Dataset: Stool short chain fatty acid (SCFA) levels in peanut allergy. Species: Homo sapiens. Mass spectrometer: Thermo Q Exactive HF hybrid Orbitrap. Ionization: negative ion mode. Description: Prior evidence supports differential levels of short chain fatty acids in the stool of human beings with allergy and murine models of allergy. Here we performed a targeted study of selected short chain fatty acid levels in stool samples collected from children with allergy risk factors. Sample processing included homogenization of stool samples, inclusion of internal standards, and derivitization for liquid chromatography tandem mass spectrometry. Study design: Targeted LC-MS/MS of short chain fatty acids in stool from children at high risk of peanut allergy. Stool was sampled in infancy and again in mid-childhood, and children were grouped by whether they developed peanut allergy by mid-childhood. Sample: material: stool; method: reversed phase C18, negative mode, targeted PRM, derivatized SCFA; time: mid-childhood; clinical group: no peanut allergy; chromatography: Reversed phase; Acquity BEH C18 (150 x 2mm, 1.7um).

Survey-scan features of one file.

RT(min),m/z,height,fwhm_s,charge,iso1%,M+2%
6.05,169.0498,5.6e3,51,-,-,-
6.05,209.9186,5.6e3,35,-,-,-
6.05,174.0013,5.2e3,62,-,-,-
6.05,249.0298,3.8e3,8,-,-,-
6.05,399.0853,6.7e3,4,-,-,-
6.05,261.8925,4.7e3,20,-,-,-
6.06,357.0844,1.7e4,3,-,-,-
6.06,493.2686,6.8e3,2,-,-,-
6.06,213.8873,4.2e3,4,-,-,-
6.06,268.9072,3.8e3,4,-,-,-
6.06,242.8745,3.6e3,2,-,-,-
6.06,181.9370,8.3e3,39,-,-,-
6.06,351.9009,6.5e3,36,-,-,-
6.06,385.8681,4.1e3,3,-,-,-
6.06,207.9756,4.1e3,5,-,-,-
6.06,469.9132,3.8e3,3,-,-,-
6.06,387.1149,3.7e3,5,-,-,-
6.07,265.1308,2.1e4,3,-,-,-
6.07,320.0656,1.1e4,4,-,-,-
6.07,433.8714,9.9e3,34,-,-,-
6.07,336.1681,7.6e3,2,-,-,-
6.07,237.8974,6.9e3,62,-,-,-
6.07,347.0847,5.7e3,4,-,-,-
6.08,330.0946,1.1e4,5,-,-,-
6.08,166.0137,5.8e3,34,-,-,-
6.08,369.8612,5.1e3,27,-,-,-
6.08,236.0675,4.6e3,3,-,-,-
6.08,433.8369,4.4e3,3,-,-,-
6.08,285.9269,4.2e3,15,-,-,-
6.08,267.0464,3.8e3,6,-,-,-
6.08,259.0137,3.7e3,6,-,-,-
6.08,334.8808,4.6e3,15,-,-,-
6.08,328.8946,3.9e3,11,-,-,-
6.08,201.0764,3.8e3,9,-,-,-
6.08,258.0384,3.6e3,2,-,-,-
6.09,217.8652,1.1e4,63,-,-,-
6.09,180.9229,6.9e3,8,-,-,-
6.09,365.8893,5.7e3,26,-,-,-
6.09,315.8639,5.3e3,19,-,-,-
6.09,286.9699,5.0e3,53,-,-,-
